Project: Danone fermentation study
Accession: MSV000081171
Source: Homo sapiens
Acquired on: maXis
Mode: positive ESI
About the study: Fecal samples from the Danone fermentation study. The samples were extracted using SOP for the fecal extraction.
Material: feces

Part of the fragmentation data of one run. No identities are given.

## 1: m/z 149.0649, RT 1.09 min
mass = 144.9800; 138.0465; 135.0430; 134.0238; 130.0061; 126.0425; 106.0398; 105.0333; 105.0121; 104.9548; 98.0686; 95.0508; 79.0547; 75.9752
Abundance = 5; 9; 10; 7; 8; 6; 6; 100; 13; 5; 6; 4; 5; 4

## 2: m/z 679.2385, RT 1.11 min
mass = 660.9970; 553.6204; 517.0905; 506.0176; 480.9503; 436.4742; 409.4594; 370.2977; 366.1359; 365.1357; 341.1164; 338.1080; 337.1035; 152.9999
Abundance = 5; 5; 4; 4; 3; 4; 4; 4; 19; 100; 4; 15; 53; 4

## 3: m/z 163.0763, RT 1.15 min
mass = 163.0758; 158.9984; 144.9924; 144.1079; 140.9896; 139.0514; 119.0350; 116.9695; 109.0154; 105.0339; 105.0007; 98.9741; 95.0176; 94.0617
Abundance = 100; 4; 6; 7; 7; 12; 5; 8; 5; 17; 6; 4; 8; 5

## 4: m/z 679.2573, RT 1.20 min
mass = 519.1644; 515.8953; 366.1418; 365.1357; 338.1070; 337.1031
Abundance = 3; 3; 24; 100; 5; 51

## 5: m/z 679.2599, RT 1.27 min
mass = 367.1460; 366.1353; 365.1365; 337.1041; 307.1278
Abundance = 7; 23; 100; 47; 3

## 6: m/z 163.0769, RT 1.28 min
mass = 163.0741; 140.0077; 131.0503; 119.0491; 117.9538; 105.0394
Abundance = 100; 9; 7; 8; 9; 30

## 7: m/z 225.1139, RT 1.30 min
mass = 219.0502; 207.1414; 207.0848; 199.0473; 179.0213; 173.1220; 153.9972; 147.1194; 141.0210; 124.0854; 111.9883; 109.0617; 105.0697; 105.0389
Abundance = 70; 78; 59; 68; 76; 89; 100; 62; 92; 62; 92; 57; 59; 76

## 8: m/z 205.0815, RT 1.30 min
mass = 205.0806; 195.0322; 189.0453; 181.0380; 181.0142; 163.0007; 151.0541; 147.0402; 140.1342; 105.0315
Abundance = 100; 11; 9; 8; 7; 6; 7; 19; 7; 9

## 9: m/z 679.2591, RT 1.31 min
mass = 572.6038; 488.5722; 423.1378; 419.9850; 411.0251; 366.1406; 366.0807; 365.1354; 339.1146; 338.1042; 337.9783; 337.1046; 332.1808; 312.1620
Abundance = 4; 4; 5; 3; 3; 26; 5; 100; 4; 13; 4; 59; 5; 4

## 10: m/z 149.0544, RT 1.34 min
mass = 139.0279; 134.0428; 133.0338; 131.0512; 124.0292; 105.0343; 84.9611; 80.9473
Abundance = 4; 5; 4; 5; 6; 100; 5; 4

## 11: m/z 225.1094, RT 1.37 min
mass = 225.1102; 214.9381; 212.9840; 199.0246; 189.0276; 172.9524; 152.1150; 145.0809; 138.9609; 137.0981; 136.9393; 132.9734; 106.0374; 105.0340
Abundance = 100; 17; 6; 9; 10; 6; 9; 7; 7; 7; 13; 11; 10; 7

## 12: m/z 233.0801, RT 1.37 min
mass = 233.0785; 230.9961; 222.9792; 216.0223; 215.0233; 209.0646; 197.0026; 186.0125; 157.0482; 155.0752; 150.0992; 122.9775; 105.0361; 98.0951
Abundance = 100; 2; 4; 2; 4; 13; 2; 2; 2; 2; 2; 2; 7; 2

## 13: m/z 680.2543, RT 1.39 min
mass = 367.1362; 366.1401; 366.0938; 365.1348; 338.1068; 337.1063
Abundance = 4; 26; 4; 100; 11; 50

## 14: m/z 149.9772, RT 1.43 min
mass = 149.9779; 145.0311; 132.9812; 132.0037; 128.0193; 122.0206; 118.0473; 105.0318; 97.9882; 95.0521; 89.0610; 88.0135
Abundance = 43; 7; 5; 12; 13; 5; 8; 100; 6; 5; 5; 7

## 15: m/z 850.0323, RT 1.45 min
mass = 811.0116; 809.0067; 807.9976; 807.9388; 697.5820; 676.9347; 639.9902; 511.9876; 421.3452; 416.8824; 328.9758; 305.0809; 234.9733; 183.9509
Abundance = 9; 19; 100; 9; 10; 15; 12; 9; 10; 8; 11; 9; 10; 8

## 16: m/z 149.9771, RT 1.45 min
mass = 149.9775; 146.0532; 132.0037; 126.9975; 122.0124; 106.0370; 105.0340; 99.0001; 92.9521
Abundance = 89; 9; 9; 10; 6; 8; 100; 7; 5

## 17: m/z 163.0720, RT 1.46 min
mass = 163.0757; 159.0300; 152.0423; 150.8164; 141.0391; 139.9833; 139.0460; 139.0136; 130.0815; 130.0164; 119.0889; 106.0354; 105.0159; 104.8753
Abundance = 100; 11; 6; 6; 6; 6; 7; 11; 7; 8; 10; 13; 8; 6

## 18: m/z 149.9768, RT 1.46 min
mass = 149.9772; 143.0392; 132.0047; 128.0202; 118.0325; 117.0310; 113.0373; 110.0158; 105.0325; 97.9957; 97.0951; 95.0482; 88.0137; 80.9899
Abundance = 80; 8; 12; 12; 8; 9; 8; 9; 100; 9; 8; 12; 8; 9

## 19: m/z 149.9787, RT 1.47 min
mass = 149.9769; 147.0474; 144.9896; 139.0511; 138.0442; 131.0764; 128.0187; 123.0452; 118.9367; 116.9978; 106.0365; 105.0336; 96.0540; 74.9384
Abundance = 100; 7; 4; 8; 8; 6; 6; 9; 5; 6; 5; 72; 5; 5

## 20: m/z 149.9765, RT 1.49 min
mass = 149.9758; 146.0327; 138.0478; 132.0001; 128.0424; 123.0818; 122.9673; 117.9899; 107.0657; 107.0418; 106.0362; 105.0319; 99.0007; 78.9947
Abundance = 100; 17; 11; 7; 8; 9; 8; 13; 7; 6; 16; 48; 9; 6

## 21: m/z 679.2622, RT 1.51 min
mass = 367.1307; 366.1394; 365.1353; 365.0977; 365.0034; 338.1215; 337.1047; 328.9875
Abundance = 3; 36; 100; 8; 3; 6; 39; 4

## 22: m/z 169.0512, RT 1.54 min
mass = 169.0494; 160.0573; 158.0619; 153.0459; 141.0521; 133.0643; 127.0238; 126.9703; 126.0441; 126.0307; 125.9805; 111.0116; 109.0235; 84.9555
Abundance = 100; 7; 10; 10; 42; 11; 7; 9; 11; 16; 10; 7; 16; 7

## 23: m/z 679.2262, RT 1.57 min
mass = 367.1453; 366.1394; 365.1359; 338.1081; 337.1044; 337.0478; 291.0852
Abundance = 3; 18; 100; 8; 58; 3; 3

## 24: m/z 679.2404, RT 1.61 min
mass = 423.0796; 391.0894; 366.1393; 365.1348; 338.1063; 337.1020
Abundance = 3; 3; 23; 100; 10; 58

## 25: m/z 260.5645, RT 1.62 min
mass = 240.9135; 239.8266; 237.0695; 219.9374; 215.0178; 207.0521; 201.0593; 199.0959; 197.0656; 181.1222; 181.0488; 151.0746; 98.0603; 84.9572
Abundance = 47; 76; 44; 73; 69; 58; 49; 53; 100; 82; 71; 42; 42; 64

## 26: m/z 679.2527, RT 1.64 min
mass = 367.1432; 366.1409; 365.1381; 338.1065; 337.1042
Abundance = 3; 22; 100; 13; 56

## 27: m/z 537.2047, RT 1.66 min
mass = 498.4937; 452.9310; 433.9397; 365.1355; 339.1148; 338.1064; 337.1051; 225.1071
Abundance = 4; 4; 4; 5; 4; 15; 100; 10

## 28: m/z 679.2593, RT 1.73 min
mass = 366.1375; 365.1353; 338.0952; 337.1050; 329.1665
Abundance = 16; 100; 7; 42; 4

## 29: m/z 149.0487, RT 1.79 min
mass = 138.0318; 137.8980; 126.0229; 122.0113; 120.9223; 113.9668; 106.0390; 105.0334; 105.0119; 95.0464; 77.0407
Abundance = 8; 7; 10; 8; 13; 14; 22; 100; 8; 12; 12

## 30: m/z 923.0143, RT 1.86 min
mass = 923.0128; 790.9962; 789.9915; 678.9768; 677.9773; 675.9862; 657.9708; 565.9615; 453.9493; 433.9442; 341.9355; 321.9303; 250.9141; 247.9340
Abundance = 100; 7; 56; 6; 41; 5; 7; 18; 8; 7; 5; 12; 6; 19
